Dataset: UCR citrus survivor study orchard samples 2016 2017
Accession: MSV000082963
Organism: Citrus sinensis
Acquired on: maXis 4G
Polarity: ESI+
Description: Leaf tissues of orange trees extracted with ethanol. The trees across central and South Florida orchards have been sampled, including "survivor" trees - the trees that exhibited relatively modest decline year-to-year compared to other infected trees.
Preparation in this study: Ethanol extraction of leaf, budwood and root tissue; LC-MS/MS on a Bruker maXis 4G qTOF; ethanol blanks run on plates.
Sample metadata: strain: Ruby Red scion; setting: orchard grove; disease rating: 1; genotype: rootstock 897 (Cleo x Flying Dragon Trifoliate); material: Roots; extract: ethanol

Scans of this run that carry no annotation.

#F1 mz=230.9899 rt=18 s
116.070 282
127.030 184
142.084 233
143.090 215
158.983 80
162.855 69
166.002 82
172.098 160
179.025 171
186.107 224
210.132 78
219.018 98
229.155 311
230.990 999

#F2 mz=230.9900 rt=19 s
127.032 403
130.050 130
139.060 130
142.087 287
186.107 179
188.987 134
189.007 188
192.056 112
209.052 125
212.015 125
216.995 116
221.005 116
229.153 233
230.988 999

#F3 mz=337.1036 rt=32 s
147.014 69
150.051 76
160.074 146
185.073 76
197.068 63
203.083 89
216.015 103
237.927 60
256.079 69
263.058 73
299.094 93
309.068 86
322.128 56
337.102 999

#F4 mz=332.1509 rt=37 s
120.035 62
121.028 205
122.031 57
130.053 46
149.028 51
149.059 999
150.061 114
191.062 34
210.921 41
222.987 52
242.094 52
272.067 41
280.892 34
294.102 47

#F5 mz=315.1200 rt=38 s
95.060 67
97.100 87
105.030 117
121.030 84
122.948 94
135.060 80
149.060 999
155.980 40
248.900 70
259.000 74
274.929 110
279.962 117
294.870 37
313.081 77

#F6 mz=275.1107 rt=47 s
113.959 80
174.899 110
175.045 65
187.061 114
200.917 87
212.938 46
214.992 53
216.912 68
226.069 68
231.935 84
267.008 95
275.107 999

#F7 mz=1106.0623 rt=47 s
126.009 133
128.004 38
159.062 26
160.075 70
166.177 50
169.023 26
170.015 65
185.059 999
186.057 188
187.055 379
556.922 34
648.738 28
943.964 36
971.031 34

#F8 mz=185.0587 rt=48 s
107.060 42
114.972 39
126.010 256
127.011 53
128.008 59
141.955 46
143.953 26
160.972 38
161.969 57
162.007 27
168.047 28
179.952 51
181.950 76
185.059 999

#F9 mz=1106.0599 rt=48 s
126.011 102
160.081 43
185.060 999
186.061 119
187.055 246
191.121 48
208.027 21
276.116 21
801.148 22
972.543 20
1005.981 21

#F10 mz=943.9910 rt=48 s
120.083 128
244.092 147
253.059 90
275.111 189
448.441 175
600.379 118
645.049 104
672.452 137
744.960 104
829.667 118
885.901 109
940.992 114
941.109 128
943.992 999

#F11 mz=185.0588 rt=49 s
107.060 34
117.979 32
118.062 17
126.010 186
127.017 50
128.006 37
142.963 31
143.037 32
159.970 47
160.971 62
161.970 57
179.984 23
181.950 29
185.058 999

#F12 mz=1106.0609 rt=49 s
126.009 72
143.038 32
185.003 29
185.028 45
185.058 999
186.062 113
187.057 376
188.063 28
459.955 21
742.646 34
746.835 26
1012.616 20
